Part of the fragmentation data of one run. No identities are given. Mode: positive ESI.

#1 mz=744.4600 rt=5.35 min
163.111 16 | 184.069 5 | 219.175 100 | 352.358 4 | 353.237 7 | 353.367 6 | 369.347 10 | 383.363 6 | 391.280 5 | 520.215 12 | 576.230 6 | 609.467 6 | 632.329 51 | 688.385 55 | 688.414 11 | 709.538 16 | 709.581 8 | 744.449 50

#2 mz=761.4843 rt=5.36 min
163.111 4 | 179.108 4 | 184.075 3 | 219.173 100 | 220.178 2 | 369.351 2 | 371.240 2 | 519.188 3 | 520.197 5 | 576.263 6 | 632.332 23 | 688.389 19 | 743.500 2 | 744.457 18 | 744.515 3 | 761.482 59

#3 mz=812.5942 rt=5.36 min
184.073 17 | 185.075 2 | 369.351 3 | 794.579 82 | 812.594 100

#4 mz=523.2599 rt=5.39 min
107.049 6 | 117.068 1 | 129.071 1 | 131.048 1 | 131.085 7 | 141.071 1 | 144.055 2 | 145.067 1 | 147.083 1 | 159.020 6 | 159.081 38 | 215.082 9 | 238.952 1 | 253.123 6 | 271.149 2 | 419.263 1 | 523.257 100

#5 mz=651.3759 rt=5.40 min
159.079 24 | 163.110 7 | 175.022 13 | 215.140 16 | 231.080 13 | 253.124 13 | 261.223 8 | 283.073 6 | 309.193 7 | 337.283 6 | 338.279 17 | 383.333 7 | 539.252 18 | 595.315 89 | 598.494 17 | 616.493 71 | 616.520 31 | 651.383 100

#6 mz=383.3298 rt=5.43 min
331.333 6 | 349.347 13 | 366.374 100 | 383.331 63

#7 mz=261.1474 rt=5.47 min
71.956 2 | 98.977 100 | 99.981 14 | 117.996 12 | 140.008 5 | 141.006 15 | 141.041 19 | 158.986 7 | 158.999 14 | 159.032 14 | 159.975 11 | 159.988 18 | 160.004 11 | 200.022 12 | 201.022 4 | 261.149 18

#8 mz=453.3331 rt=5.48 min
88.112 2 | 187.036 26 | 417.362 2 | 435.370 2 | 435.383 6 | 436.303 1 | 453.332 100

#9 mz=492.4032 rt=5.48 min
60.086 3 | 88.112 2 | 100.107 3 | 100.850 2 | 102.129 100 | 251.049 22 | 307.113 28 | 363.170 51 | 419.234 35 | 431.352 16 | 475.272 9 | 475.300 76 | 492.408 71

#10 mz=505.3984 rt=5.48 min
59.063 48 | 328.290 3 | 392.239 9 | 432.356 5 | 470.345 3 | 470.376 46 | 505.401 100

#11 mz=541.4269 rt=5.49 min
59.064 3 | 88.113 3 | 111.088 2 | 147.119 3 | 243.220 7 | 369.351 100 | 370.337 13 | 383.335 13 | 385.339 6 | 481.441 2 | 541.426 31

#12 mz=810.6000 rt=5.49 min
184.073 18 | 369.350 2 | 625.512 1 | 790.044 2 | 792.586 63 | 810.598 100

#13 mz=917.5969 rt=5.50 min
219.175 26 | 468.214 5 | 469.361 14 | 470.324 5 | 470.369 26 | 471.372 14 | 519.200 8 | 524.273 23 | 552.334 9 | 575.261 5 | 630.326 6 | 631.320 9 | 687.390 10 | 742.488 4 | 743.456 4 | 759.473 7 | 770.506 11 | 917.595 100

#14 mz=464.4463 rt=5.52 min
149.023 3 | 163.111 2 | 165.091 13 | 191.104 2 | 205.123 2 | 264.267 2 | 289.180 2 | 429.373 100 | 447.347 13 | 464.445 4

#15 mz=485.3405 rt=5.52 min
59.063 96 | 127.980 26 | 172.976 29 | 175.164 46 | 232.958 53 | 467.340 100

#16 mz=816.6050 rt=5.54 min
184.073 17 | 219.176 9 | 220.177 5 | 233.193 4 | 234.189 3 | 362.166 3 | 369.350 2 | 781.542 2 | 798.599 94 | 799.531 5 | 816.599 100

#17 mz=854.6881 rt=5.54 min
149.023 14 | 167.033 7 | 184.072 10 | 261.149 5 | 279.158 7 | 391.283 100 | 408.306 2 | 429.374 25 | 447.348 18 | 447.383 2 | 836.611 55 | 854.680 11

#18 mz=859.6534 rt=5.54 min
184.072 13 | 413.265 43 | 469.329 5 | 469.363 5 | 824.613 2 | 841.543 3 | 841.570 4 | 856.884 1 | 859.660 100

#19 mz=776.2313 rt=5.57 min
223.063 5 | 266.998 4 | 281.050 10 | 285.010 2 | 297.083 5 | 299.060 3 | 341.016 11 | 355.069 36 | 359.029 3 | 371.100 35 | 389.114 2 | 415.037 2 | 429.087 18 | 445.117 20 | 503.106 13 | 519.135 4 | 741.190 13 | 776.228 100

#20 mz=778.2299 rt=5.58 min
281.050 5 | 283.048 4 | 341.016 4 | 355.069 13 | 356.071 7 | 357.067 13 | 371.100 14 | 372.104 8 | 373.100 14 | 429.088 5 | 430.091 4 | 431.084 8 | 445.119 6 | 446.120 4 | 447.119 10 | 505.105 7 | 743.188 13 | 778.224 100

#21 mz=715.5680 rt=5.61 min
59.065 1 | 86.101 1 | 184.073 39 | 324.341 1 | 325.354 1 | 369.346 3 | 375.214 2 | 383.330 9 | 697.518 3 | 715.573 100

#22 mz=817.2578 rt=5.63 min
59.064 6 | 179.109 21 | 184.072 20 | 219.176 48 | 346.184 7 | 369.353 8 | 470.222 8 | 526.292 7 | 564.336 11 | 632.344 9 | 688.374 7 | 730.542 37 | 744.445 10 | 798.598 8 | 799.606 85 | 800.505 19 | 800.540 20 | 817.261 100

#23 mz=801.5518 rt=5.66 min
203.143 7 | 219.174 100 | 220.144 6 | 566.355 3 | 672.396 3 | 728.459 10 | 784.521 42 | 798.971 4 | 801.546 58

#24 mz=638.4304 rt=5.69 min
88.113 15 | 223.052 4 | 279.118 3 | 335.177 5 | 453.124 6 | 509.185 24 | 565.249 16 | 621.310 100 | 638.433 69

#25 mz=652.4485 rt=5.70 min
102.128 32 | 149.126 3 | 225.064 2 | 237.119 3 | 284.120 2 | 284.142 2 | 339.286 9 | 369.349 22 | 370.357 2 | 489.385 6 | 490.398 4 | 551.314 2 | 599.498 13 | 617.510 34 | 634.531 3 | 635.365 61 | 635.464 4 | 652.448 100

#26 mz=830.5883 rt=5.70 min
184.072 11 | 185.077 1 | 219.175 1 | 784.578 2 | 812.608 12 | 827.921 1 | 830.576 100

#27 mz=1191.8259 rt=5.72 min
219.174 22 | 784.525 10 | 801.550 100 | 1191.823 4

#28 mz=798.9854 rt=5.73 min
113.132 2 | 149.025 28 | 167.032 9 | 184.071 11 | 279.161 7 | 367.332 3 | 369.355 3 | 383.379 3 | 391.284 100 | 408.317 3 | 465.286 2 | 483.375 5 | 763.569 5 | 780.577 20 | 780.609 2

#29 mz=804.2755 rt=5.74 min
184.074 5 | 203.142 2 | 219.174 98 | 220.178 100 | 221.181 38 | 222.184 6 | 731.469 4 | 786.529 7 | 787.530 34

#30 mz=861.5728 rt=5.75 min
163.112 6 | 217.158 6 | 219.174 55 | 468.208 7 | 519.199 16 | 524.276 33 | 552.339 13 | 575.263 18 | 630.315 12 | 631.320 51 | 686.378 6 | 687.385 25 | 743.449 22 | 770.512 20 | 801.542 18 | 803.583 5 | 844.544 16 | 861.567 100

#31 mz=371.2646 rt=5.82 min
86.100 2 | 118.921 3 | 129.056 3 | 136.932 3 | 162.947 21 | 166.061 2 | 180.956 5 | 184.074 4 | 222.016 6 | 240.029 2 | 264.269 17 | 268.268 7 | 341.729 3 | 354.368 27 | 356.253 2 | 362.258 26 | 362.759 3 | 371.267 100

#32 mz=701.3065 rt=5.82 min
184.073 100 | 383.329 48 | 383.350 18

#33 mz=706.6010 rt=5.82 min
125.001 2 | 184.073 100 | 185.076 44 | 186.078 35 | 187.082 5 | 650.499 3 | 688.568 3 | 703.567 5

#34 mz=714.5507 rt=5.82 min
184.073 44 | 264.274 3 | 502.493 6 | 520.509 7 | 542.488 33 | 599.496 3 | 666.478 52 | 670.494 3 | 685.014 8 | 703.571 100 | 714.555 96

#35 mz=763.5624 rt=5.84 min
184.073 26 | 185.075 6 | 666.478 5 | 703.572 9 | 704.000 3 | 704.579 17 | 705.577 100 | 725.556 15 | 733.527 5 | 733.546 5

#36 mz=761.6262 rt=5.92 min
184.073 26 | 703.572 100

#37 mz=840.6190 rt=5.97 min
184.074 17 | 782.565 100 | 822.595 27

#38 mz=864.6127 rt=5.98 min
184.074 16 | 804.511 17 | 806.565 100 | 846.611 24 | 864.606 96

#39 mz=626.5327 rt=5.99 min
173.131 2 | 243.210 6 | 261.221 15 | 263.252 2 | 313.273 32 | 317.247 5 | 335.257 13 | 367.337 2 | 369.351 17 | 573.484 100 | 573.532 4 | 591.494 93 | 609.469 2 | 609.498 4 | 626.530 11

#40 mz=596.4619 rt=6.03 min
135.117 2 | 147.118 4 | 149.134 2 | 193.089 2 | 229.199 2 | 243.210 4 | 287.276 2 | 369.352 100 | 371.349 2 | 411.287 2 | 533.461 2 | 561.412 2 | 561.446 11 | 561.502 2 | 579.434 3 | 596.465 87

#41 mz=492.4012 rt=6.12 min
60.084 2 | 88.115 2 | 100.116 4 | 102.128 100 | 251.046 11 | 307.109 27 | 363.171 72 | 419.232 33 | 475.298 51 | 475.342 3 | 492.405 42

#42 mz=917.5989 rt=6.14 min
217.159 3 | 219.175 20 | 307.114 3 | 346.178 3 | 362.174 4 | 363.180 3 | 524.279 3 | 525.283 4 | 564.344 9 | 581.350 4 | 686.365 2 | 687.385 3 | 742.439 3 | 743.428 2 | 743.451 7 | 782.508 3 | 799.509 36 | 917.596 100

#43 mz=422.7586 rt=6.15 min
86.097 3 | 124.997 6 | 149.023 2 | 163.013 5 | 163.026 3 | 181.028 4 | 232.089 8 | 295.189 11 | 313.204 6 | 367.193 100 | 385.214 5 | 387.264 7 | 422.765 35

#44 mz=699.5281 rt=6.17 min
119.086 15 | 120.090 4 | 548.400 3 | 562.381 3 | 681.469 2 | 682.475 100

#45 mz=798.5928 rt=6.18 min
113.133 1 | 149.023 5 | 167.034 3 | 184.074 12 | 261.149 1 | 279.160 2 | 369.350 6 | 370.357 1 | 391.284 35 | 408.311 1 | 593.502 1 | 738.553 4 | 768.037 1 | 771.566 1 | 780.563 8 | 781.559 2 | 796.556 1 | 798.593 100

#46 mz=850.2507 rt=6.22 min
221.084 1 | 223.064 2 | 266.998 2 | 281.051 6 | 285.010 1 | 297.082 3 | 299.061 2 | 341.016 7 | 355.068 33 | 359.027 2 | 371.100 26 | 429.088 11 | 445.120 16 | 503.103 5 | 519.135 3 | 577.128 2 | 815.211 13 | 850.245 100

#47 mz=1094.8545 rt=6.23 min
184.073 2 | 355.080 1 | 717.581 5 | 736.561 5 | 758.563 14 | 759.563 5 | 760.549 3 | 780.546 7 | 782.550 11 | 782.576 20 | 783.569 4 | 784.570 5 | 796.217 2 | 806.555 1 | 835.511 2 | 879.531 1 | 1077.727 3 | 1094.844 100

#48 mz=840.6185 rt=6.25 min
184.073 12 | 782.566 100 | 822.627 3 | 840.618 31

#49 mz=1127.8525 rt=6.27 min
184.074 15 | 219.175 4 | 564.347 4 | 680.500 6 | 704.572 5 | 705.573 4 | 717.586 66 | 718.592 11 | 721.477 6 | 739.569 70 | 740.572 9 | 758.566 74 | 759.568 55 | 760.569 31 | 780.549 40 | 781.546 5 | 783.566 5 | 1127.842 100

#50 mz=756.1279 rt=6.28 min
184.074 100 | 185.074 8 | 333.206 2 | 337.239 4 | 367.324 10 | 367.343 21 | 368.344 20 | 369.342 24 | 370.346 9 | 370.363 3 | 371.371 11 | 720.572 9 | 736.584 21

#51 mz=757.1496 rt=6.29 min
124.999 15 | 135.119 9 | 184.073 100 | 185.078 8 | 367.340 11 | 369.339 13 | 369.362 7 | 370.355 36 | 371.359 9 | 478.320 24 | 502.326 49 | 575.498 11 | 576.503 7 | 579.531 11 | 616.928 11 | 628.927 19 | 696.431 8 | 696.456 6

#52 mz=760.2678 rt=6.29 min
86.098 2 | 125.000 5 | 184.073 100 | 185.076 39 | 186.078 14 | 758.132 6

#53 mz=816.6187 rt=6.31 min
184.073 12 | 758.567 100 | 816.618 20

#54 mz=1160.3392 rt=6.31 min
184.074 11 | 597.476 5 | 720.564 3 | 721.486 7 | 745.458 3 | 758.568 98 | 759.567 24 | 760.569 8 | 780.550 92 | 781.558 26 | 782.565 45 | 783.567 7 | 784.588 4 | 804.546 45 | 808.574 5 | 808.608 3 | 1156.834 3 | 1160.330 100

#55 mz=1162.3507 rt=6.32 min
184.072 10 | 758.565 100 | 759.569 20 | 760.565 5 | 780.540 5 | 781.555 4 | 782.566 21 | 783.569 14 | 784.573 14 | 806.558 3 | 807.547 2 | 808.579 44 | 809.581 4 | 809.607 2 | 1162.335 18

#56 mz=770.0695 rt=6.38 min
184.074 3 | 369.350 3 | 579.531 15 | 580.536 100 | 581.538 15 | 752.545 6 | 758.571 8 | 759.570 6

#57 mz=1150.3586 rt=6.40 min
184.074 8 | 758.564 100 | 759.566 22 | 760.556 2 | 760.584 3 | 782.554 3 | 784.581 48 | 785.595 6

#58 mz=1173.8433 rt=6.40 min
184.071 9 | 758.563 54 | 759.562 18 | 759.592 13 | 780.553 38 | 781.556 20 | 782.561 27 | 783.557 14 | 783.586 10 | 784.580 56 | 785.589 13 | 804.544 13 | 806.560 31 | 807.580 8 | 808.590 19 | 809.581 6 | 831.557 7 | 1173.839 100

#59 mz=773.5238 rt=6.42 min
184.073 21 | 185.079 2 | 195.002 6 | 333.204 3 | 351.215 3 | 352.223 2 | 369.228 3 | 369.351 28 | 370.355 33 | 405.185 2 | 579.539 5 | 702.551 4 | 717.587 2 | 720.566 9 | 738.574 6 | 746.557 3 | 756.576 4 | 773.534 100

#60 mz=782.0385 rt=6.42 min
146.981 2 | 184.073 100 | 185.076 3 | 369.350 3 | 576.508 4 | 598.490 14 | 722.480 17 | 723.489 2 | 728.550 3 | 758.560 14 | 759.569 20 | 760.569 21 | 761.580 10

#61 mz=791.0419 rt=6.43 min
184.073 23 | 369.355 1 | 478.326 4 | 502.329 12 | 503.332 3 | 504.341 4 | 505.350 2 | 601.514 6 | 605.545 1 | 649.920 2 | 662.926 1 | 731.517 1 | 758.564 3 | 782.545 1 | 782.577 4 | 784.578 11 | 788.528 1 | 791.050 100

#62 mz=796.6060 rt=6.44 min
184.073 20 | 369.350 2 | 579.532 17 | 580.537 100 | 737.449 3 | 779.562 17 | 784.584 3 | 785.587 3

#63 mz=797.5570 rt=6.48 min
184.074 60 | 185.077 9 | 369.351 5 | 370.356 4 | 579.530 15 | 580.535 27 | 581.537 100 | 737.607 3 | 738.455 4 | 780.561 24 | 784.581 3 | 785.577 3

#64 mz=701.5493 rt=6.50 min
149.131 2 | 184.073 6 | 217.196 2 | 315.197 2 | 333.208 7 | 367.340 7 | 368.338 2 | 369.352 34 | 370.362 4 | 383.329 14 | 384.335 4 | 385.348 2 | 510.455 2 | 666.534 4 | 683.536 10 | 684.402 2 | 684.577 4 | 701.547 100

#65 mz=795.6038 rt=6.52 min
184.073 3 | 579.532 100 | 736.495 3 | 778.559 16 | 784.584 6

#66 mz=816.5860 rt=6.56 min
184.072 12 | 369.348 1 | 756.547 6 | 757.484 1 | 758.565 42 | 799.518 1 | 816.583 100

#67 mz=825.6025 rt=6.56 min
184.073 10 | 185.075 2 | 369.348 4 | 370.359 1 | 601.225 1 | 713.330 1 | 713.345 1 | 765.548 1 | 765.604 1 | 766.575 3 | 767.535 1 | 767.582 16 | 790.560 1 | 797.557 1 | 807.549 1 | 807.575 2 | 822.928 1 | 825.613 100

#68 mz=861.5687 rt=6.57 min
184.072 4 | 207.138 4 | 217.158 5 | 219.174 47 | 362.169 4 | 525.280 4 | 564.341 13 | 581.343 8 | 632.329 8 | 686.372 5 | 688.399 4 | 742.440 6 | 743.452 15 | 774.593 6 | 782.503 6 | 798.504 6 | 799.509 59 | 861.578 100

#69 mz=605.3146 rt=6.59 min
117.010 7 | 237.116 1 | 347.170 1 | 369.350 21 | 370.355 6 | 403.240 2 | 428.250 1 | 429.368 1 | 441.288 1 | 570.463 2 | 575.304 33 | 603.440 1 | 605.314 100

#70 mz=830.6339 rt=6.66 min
184.073 13 | 219.173 4 | 369.351 3 | 647.490 3 | 771.484 3 | 772.579 100 | 813.559 6

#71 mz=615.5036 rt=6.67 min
59.063 7 | 123.121 3 | 161.133 2 | 212.145 5 | 281.033 3 | 369.339 5 | 369.354 12 | 370.349 23 | 597.488 8 | 597.548 6 | 598.449 6 | 615.511 100

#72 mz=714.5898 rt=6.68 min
145.100 3 | 295.229 6 | 366.174 4 | 367.335 100 | 369.353 17 | 383.331 7 | 384.336 18 | 385.341 16 | 561.447 3 | 643.530 3 | 661.558 13 | 679.515 3 | 679.548 19 | 696.599 3 | 697.519 5 | 697.546 2 | 697.570 4 | 714.599 46

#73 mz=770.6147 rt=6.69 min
147.117 3 | 161.132 3 | 184.074 54 | 185.076 14 | 186.078 4 | 331.196 3 | 349.199 6 | 367.209 4 | 369.351 100 | 370.356 4 | 717.541 3 | 735.552 8 | 753.569 4 | 760.582 12 | 761.586 27 | 762.594 24 | 763.597 7 | 768.120 3

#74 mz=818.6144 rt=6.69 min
184.074 17 | 760.583 100 | 818.613 55

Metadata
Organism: Rattus norvegicus
Run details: material: plasma; genotype: low capacity runner; feeding state: Fast; treatment: caloric restriction 40%; method: reversed phase LC-QTOF; time: 52 weeks of diet
Title: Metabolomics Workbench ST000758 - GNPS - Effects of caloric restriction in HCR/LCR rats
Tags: Metabolomics Workbench, ST000758, MS analysis
